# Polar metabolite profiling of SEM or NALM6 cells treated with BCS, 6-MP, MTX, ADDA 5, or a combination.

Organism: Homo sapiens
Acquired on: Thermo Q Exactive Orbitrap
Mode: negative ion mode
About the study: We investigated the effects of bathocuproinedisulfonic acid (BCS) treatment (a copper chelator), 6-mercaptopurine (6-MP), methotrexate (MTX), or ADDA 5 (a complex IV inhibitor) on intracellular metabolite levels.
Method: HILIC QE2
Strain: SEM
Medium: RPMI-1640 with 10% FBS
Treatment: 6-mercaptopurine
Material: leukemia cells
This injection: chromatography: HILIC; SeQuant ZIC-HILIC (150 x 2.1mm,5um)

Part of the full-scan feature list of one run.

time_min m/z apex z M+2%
6.51 395.947 1.6e5 - -
6.51 167.989 2.1e5 - -
6.51 156.002 2.0e5 - -
6.51 396.934 1.3e5 - -
6.54 394.749 3.1e5 - -
6.54 213.982 3.0e5 - -
6.54 94.996 2.2e5 - -
6.54 185.987 1.5e5 - -
6.54 245.972 1.4e5 - -
6.54 237.125 1.3e5 - -
6.56 135.058 2.4e5 - -
6.56 588.992 2.0e5 - -
6.56 154.049 1.6e5 - -
6.56 129.094 1.3e5 - -
6.56 275.134 1.3e5 - -
6.58 351.012 2.1e6 - -
6.58 261.010 5.4e5 - -
6.58 337.013 4.9e5 - -
6.58 153.993 3.8e5 - -
6.58 427.055 2.6e5 - -
6.58 275.028 2.3e5 - -
6.58 369.002 2.2e5 - -
6.58 87.996 1.8e5 - -
6.61 336.020 6.2e5 - -
6.61 395.170 4.6e5 - -
6.61 108.005 4.3e5 - -
6.61 153.994 2.8e5 - -
6.61 152.986 2.7e5 - -
6.61 216.031 2.3e5 - -
6.61 193.025 2.2e5 - -
6.61 407.028 1.7e5 - -
6.61 203.995 1.5e5 - -
6.63 394.756 4.5e5 - -
6.63 394.916 1.7e5 - -
6.63 307.009 1.3e5 - -
6.65 363.017 1.5e5 - -
6.66 106.997 4.2e5 - -
6.66 84.333 4.0e5 - -
6.66 219.017 2.3e5 - -
6.66 171.140 2.1e5 - -
6.66 199.992 2.0e5 - -
6.66 744.988 1.9e5 - -
6.66 117.036 1.7e5 - -
6.66 161.037 1.6e5 - -
6.66 384.051 1.4e5 - -
6.66 114.021 1.3e5 - -
6.68 154.997 2.0e5 - -
6.68 389.053 1.8e5 - -
6.68 140.037 1.5e5 - -
6.71 203.018 2.1e5 - -
6.71 204.013 1.5e5 - -
6.71 125.004 1.3e5 - -
6.73 395.181 2.0e5 - -
6.73 112.990 1.3e6 - -
6.73 188.027 1.4e5 - -
6.73 762.971 1.3e5 - -
6.75 116.984 1.3e5 - -
6.75 563.007 1.3e5 - -
6.75 200.998 1.2e5 - -
6.77 394.923 1.3e5 - -
6.78 316.040 4.2e5 1 -
6.78 295.885 1.5e5 - -
6.80 246.024 6.0e5 1 -
6.80 187.023 1.1e6 - -
6.80 218.029 2.0e5 - -
6.80 80.780 2.0e5 - -
6.80 294.993 1.7e5 - -
6.80 156.014 1.6e5 - -
6.80 87.045 1.5e5 - -
6.80 144.032 1.3e5 - -
6.83 780.951 6.8e5 1 -
6.83 729.997 1.8e5 - -
6.83 87.885 1.7e5 - -
6.85 553.004 3.4e5 - -
6.85 143.109 3.5e5 - -
6.85 274.998 2.8e5 - -
6.85 115.078 2.3e5 - -
6.85 161.010 2.1e5 - -
6.85 802.933 2.0e5 - -
6.85 153.993 1.6e5 - -
6.85 122.002 1.4e5 - -
6.85 577.004 1.3e5 - -
6.87 394.763 1.9e5 - -
6.90 170.011 1.8e5 - -
6.90 297.883 1.5e5 - -
6.90 129.094 1.5e5 - -
6.93 384.975 4.6e5 - -
6.93 748.980 2.6e5 - -
6.95 375.038 1.9e5 - -
6.95 141.019 1.3e5 - -
6.98 332.063 5.3e5 - -
6.98 304.068 3.4e5 - -
6.98 274.057 3.0e5 - -
6.98 151.982 2.7e5 - -
6.98 302.052 2.3e5 - -
6.98 231.989 2.1e5 - -
6.98 395.167 2.1e5 - -
6.98 213.992 2.0e5 - -
6.98 258.062 1.8e5 - -
6.98 257.996 1.7e5 - -
6.98 228.052 1.4e5 - -
7.03 395.173 1.8e5 1 -
7.07 450.026 1.3e5 - -
7.12 189.005 1.4e5 - -
7.15 75.009 2.2e6 - -
7.17 116.073 9.4e5 - -
7.19 355.052 2.1e6 1 -
7.19 337.042 7.9e5 - -
7.19 307.048 2.0e5 - -
7.20 122.087 1.1e6 - -
7.20 365.036 1.1e6 1 -
7.20 201.026 4.7e5 - -
7.20 335.043 3.6e5 - -
7.20 381.049 2.1e5 - -
7.20 362.054 1.3e5 - -
7.22 382.965 1.2e6 - -
7.22 269.078 4.0e5 1 -
7.22 362.042 3.8e5 - -
7.22 291.053 2.6e5 - -
7.22 752.975 2.0e5 - -
7.25 247.027 9.6e5 - -
7.25 213.089 4.2e5 - -
7.25 271.057 3.0e5 - -
7.25 364.042 2.0e5 - -
7.25 311.052 2.0e5 - -
7.25 782.950 1.8e5 - -
7.25 254.016 1.8e5 - -
7.25 730.992 1.7e5 - -
7.25 270.062 1.4e5 - -
7.25 301.104 1.3e5 - -
7.27 586.993 7.2e5 - -
7.27 394.938 4.9e5 - -
7.27 394.987 4.5e5 - -
7.27 365.010 3.1e5 - -
7.27 393.049 2.3e5 - -
7.27 689.027 1.4e5 - -
7.27 128.037 2.1e6 1 -
7.27 276.988 1.4e6 - -
7.27 260.993 1.3e6 1 -
7.27 229.987 1.1e6 - -
7.27 274.057 1.1e6 - -
7.27 332.063 8.1e5 - -
7.27 169.063 5.8e5 - -
7.27 291.036 5.3e5 - -
7.27 436.046 3.2e5 - -
7.27 774.964 2.9e5 - -
7.27 273.976 2.8e5 - -
7.27 134.051 2.8e5 - -
7.27 395.000 2.6e5 - -
7.27 383.969 2.4e5 - -
7.27 395.173 2.3e5 - -
7.27 523.132 2.3e5 1 -
7.27 341.099 2.2e5 - -
7.27 197.058 1.7e5 - -
7.27 291.974 1.6e5 - -
7.27 398.967 1.6e5 - -
7.27 375.038 1.5e5 - -
7.27 519.082 1.4e5 - -
7.27 368.993 1.4e5 - -
7.27 101.061 1.4e5 - -
7.27 383.073 1.4e5 - -
7.27 300.036 1.3e5 - -
7.27 419.065 1.3e5 - -
7.27 275.088 1.3e5 - -
7.27 225.052 1.3e5 - -
7.27 450.061 1.3e5 - -
7.29 378.988 7.0e5 1 -
7.29 571.016 2.5e5 1 -
7.29 557.018 2.4e5 1 -
7.29 348.030 1.9e5 - -
7.29 579.001 1.7e5 - -
7.29 323.062 2.0e6 1 -
7.29 363.038 1.6e6 - -
7.29 159.012 1.5e6 - -
7.29 146.047 1.3e6 - -
7.29 135.058 8.4e5 - -
7.29 177.042 6.8e5 - -
7.29 121.042 5.8e5 - -
7.29 183.078 5.7e5 - -
7.29 203.038 5.5e5 - -
7.29 413.084 4.7e5 1 -
7.29 133.042 4.5e5 - -
7.29 277.057 3.8e5 - -
7.29 158.015 3.6e5 - -
7.29 505.002 3.5e5 - -
7.29 140.037 3.3e5 - -
7.29 133.016 3.3e5 - -
7.29 465.070 3.1e5 - -
7.29 284.041 3.0e5 - -
7.29 189.041 2.9e5 - -
7.29 301.068 2.8e5 - -
7.29 359.110 2.6e5 - -
7.29 136.042 2.5e5 - -
7.29 377.034 2.5e5 1 -
7.29 432.061 2.3e5 - -
7.29 285.073 2.2e5 - -
7.29 202.037 2.2e5 - -
7.29 465.100 2.2e5 - -
7.29 115.041 2.1e5 - -
7.29 368.982 2.0e5 - -
7.29 221.031 2.0e5 - -
7.29 571.061 2.0e5 - -
7.29 203.057 1.9e5 - -
7.29 386.973 1.9e5 - -
7.29 202.041 1.8e5 - -
7.29 246.030 1.7e5 - -
7.29 423.999 1.6e5 - -
7.29 171.079 1.6e5 - -
7.29 254.079 1.4e5 - -
7.29 511.075 1.4e5 - -
7.29 328.068 1.3e5 - -
7.29 538.077 1.3e5 - -
7.31 291.008 1.2e6 1 -
7.31 452.041 8.4e5 1 -
7.31 333.047 6.8e5 1 -
7.31 439.046 6.4e5 1 -
7.31 322.997 3.4e5 - -
7.31 232.007 2.7e5 - -
7.31 283.094 2.5e5 - -
7.31 417.048 1.6e5 - -
7.31 351.959 1.6e5 - -
7.31 463.085 1.5e5 - -
7.31 273.025 1.3e5 - -
7.31 280.069 1.3e5 - -
7.32 153.068 1.9e6 1 -
7.32 153.021 1.8e6 - -
7.32 151.053 1.4e6 - -
7.32 142.016 1.3e6 - -
7.32 123.058 1.2e6 - -
7.32 217.036 1.0e6 - -
7.32 275.041 1.0e6 1 12
7.32 207.052 1.0e6 - -
7.32 140.000 9.3e5 - -
7.32 273.073 8.8e5 - -
7.32 342.094 8.4e5 1 -
7.32 287.041 8.3e5 1 9
7.32 385.089 8.0e5 1 -
7.32 120.071 8.0e5 - -
7.32 255.062 7.7e5 1 -
7.32 256.047 7.6e5 1 -
7.32 155.047 7.1e5 - -
7.32 313.104 7.1e5 1 -
7.32 127.005 6.1e5 - -
7.32 125.026 6.1e5 - -
7.32 187.026 5.8e5 - -
7.32 203.021 5.6e5 - -
7.32 303.084 5.6e5 1 -
7.32 109.042 5.2e5 - -
7.32 192.052 4.9e5 - -
7.32 235.046 4.7e5 - -
7.32 137.037 4.7e5 - -
7.32 116.037 4.5e5 - -
7.32 377.053 3.9e5 - -
7.32 124.005 3.9e5 - -
7.32 263.041 3.7e5 - -
7.32 193.036 3.7e5 - -
7.32 289.057 3.7e5 - -
7.32 215.068 3.5e5 - -
7.32 457.056 3.4e5 - -
7.32 76.012 3.3e5 - -
7.32 513.046 3.3e5 1 -
7.32 390.049 3.2e5 - -
7.32 73.029 3.0e5 - -
7.32 122.008 2.9e5 - -
7.32 288.975 2.9e5 - -
7.32 380.056 2.8e5 - -
7.32 126.021 2.8e5 - -
7.32 169.015 2.7e5 - -
7.32 149.037 2.4e5 - -
7.32 150.068 2.3e5 - -
7.32 72.993 2.3e5 - -
7.32 353.073 2.2e5 - -
7.32 300.073 2.2e5 - -
7.32 157.027 2.2e5 - -
7.32 202.073 2.1e5 - -
7.32 163.053 2.1e5 - -
7.32 413.067 2.0e5 1 -
7.32 286.057 2.0e5 - -
7.32 377.072 1.9e5 - -
7.32 125.037 1.9e5 - -
7.32 112.042 1.8e5 - -
7.32 152.084 1.8e5 - -
7.32 161.047 1.7e5 - -
7.32 237.062 1.7e5 - -
7.32 216.052 1.6e5 - -
7.32 353.037 1.6e5 - -
7.32 91.249 1.6e5 - -
7.32 359.062 1.6e5 - -
7.32 386.074 1.5e5 - -
7.32 397.089 1.4e5 - -
7.32 264.072 1.4e5 - -
7.32 350.994 1.4e5 - -
7.32 240.013 1.4e5 - -
7.32 301.057 1.3e5 - -
7.32 507.018 1.3e5 - -
7.32 243.062 1.2e5 - -
7.34 518.963 1.9e6 1 12
7.34 241.021 1.3e6 1 -
7.34 275.021 1.1e6 1 -
7.34 247.046 9.2e5 - -
7.34 593.960 6.4e5 1 -
7.34 381.970 3.6e5 - -
7.34 492.067 2.7e5 - -
7.34 319.048 2.5e5 - -
7.34 407.064 2.4e5 - -
7.34 429.079 2.3e5 - -
7.34 447.059 2.0e5 - -
7.34 504.081 1.6e5 - -
7.34 347.043 1.5e5 - -
7.34 242.067 1.3e5 - -
7.34 449.075 1.3e5 - -
7.34 87.009 2.1e6 - -
7.34 493.064 1.4e6 1 -
7.34 71.014 1.2e6 - -
7.34 150.003 8.2e5 - -
7.34 273.062 6.3e5 - -
7.34 201.982 5.9e5 - -
7.34 197.031 5.8e5 - -
7.34 199.026 5.2e5 - -
7.34 245.030 4.9e5 - -
7.34 174.042 4.8e5 - -
7.34 201.089 4.1e5 - -
7.34 317.052 4.0e5 - -
7.34 187.098 3.7e5 - -
7.34 257.031 3.1e5 - -
7.34 200.020 2.9e5 - -
7.34 229.083 2.9e5 - -
7.34 227.068 2.8e5 - -
7.34 188.021 2.6e5 - -
7.34 199.073 2.2e5 - -
7.34 200.057 2.1e5 - -
7.34 157.015 1.9e5 - -
7.34 360.026 1.9e5 - -
7.34 631.109 1.8e5 - -
7.34 234.034 1.8e5 - -
7.34 311.089 1.7e5 - -
7.34 113.037 1.6e5 - -
7.34 223.073 1.5e5 - -
7.34 118.052 1.5e5 - -
7.34 313.068 1.4e5 - -
7.36 303.975 8.3e5 - -
7.36 319.067 3.0e5 - -
7.36 245.982 1.9e5 - -
7.37 260.993 2.1e6 - -
7.37 350.976 2.0e6 - -
7.37 276.988 1.8e6 1 -
7.37 228.013 1.6e6 1 -
7.37 161.010 1.5e6 - -
7.37 275.980 1.5e6 - -
7.37 586.993 1.4e6 1 -
7.37 110.992 1.3e6 - -
7.37 122.992 1.2e6 - -
7.37 152.997 9.9e5 - -
7.37 302.052 9.0e5 1 -
7.37 361.022 8.0e5 1 -
7.37 171.042 6.0e5 - -
7.37 485.079 5.0e5 - -
7.37 201.053 4.7e5 - -
7.37 332.063 4.4e5 - -
7.37 395.173 3.8e5 - -
7.37 154.982 3.4e5 - -
7.37 373.022 3.0e5 - -
7.37 88.988 3.0e5 - -
7.37 108.005 2.9e5 - -
7.37 244.008 2.9e5 - -
7.37 168.985 2.6e5 - -
7.37 212.057 2.6e5 - -
7.37 398.957 2.5e5 - -
7.37 416.947 2.4e5 - -
7.37 179.047 2.3e5 - -
7.37 115.061 2.1e5 - -
7.37 352.971 2.0e5 - -
7.37 237.488 2.0e5 - -
7.37 182.996 1.8e5 - -
7.37 535.075 1.6e5 - -
7.37 156.031 1.6e5 - -
7.37 184.062 1.6e5 - -
7.37 184.026 1.6e5 - -
7.37 185.970 1.5e5 - -
7.37 272.041 1.4e5 - -
7.37 405.068 1.3e5 - -
7.37 307.970 1.3e5 - -
7.39 425.085 1.9e5 - -
7.39 296.476 1.3e5 - -
7.39 265.056 1.4e6 - -
7.39 334.023 4.3e5 - -
7.39 181.063 4.2e5 - -
7.39 244.046 3.3e5 - -
7.39 381.040 2.6e5 - -
7.39 113.997 2.5e5 - -
7.39 131.000 2.4e5 - -
7.39 213.041 1.9e5 - -
7.39 243.024 1.5e5 - -
7.39 128.982 1.3e5 - -
7.41 298.003 9.6e5 1 6
7.41 315.017 2.4e5 - -
7.42 275.997 2.1e6 - -
7.42 319.987 4.7e5 - -
7.42 104.036 1.7e5 - -
7.42 100.012 1.7e5 - -
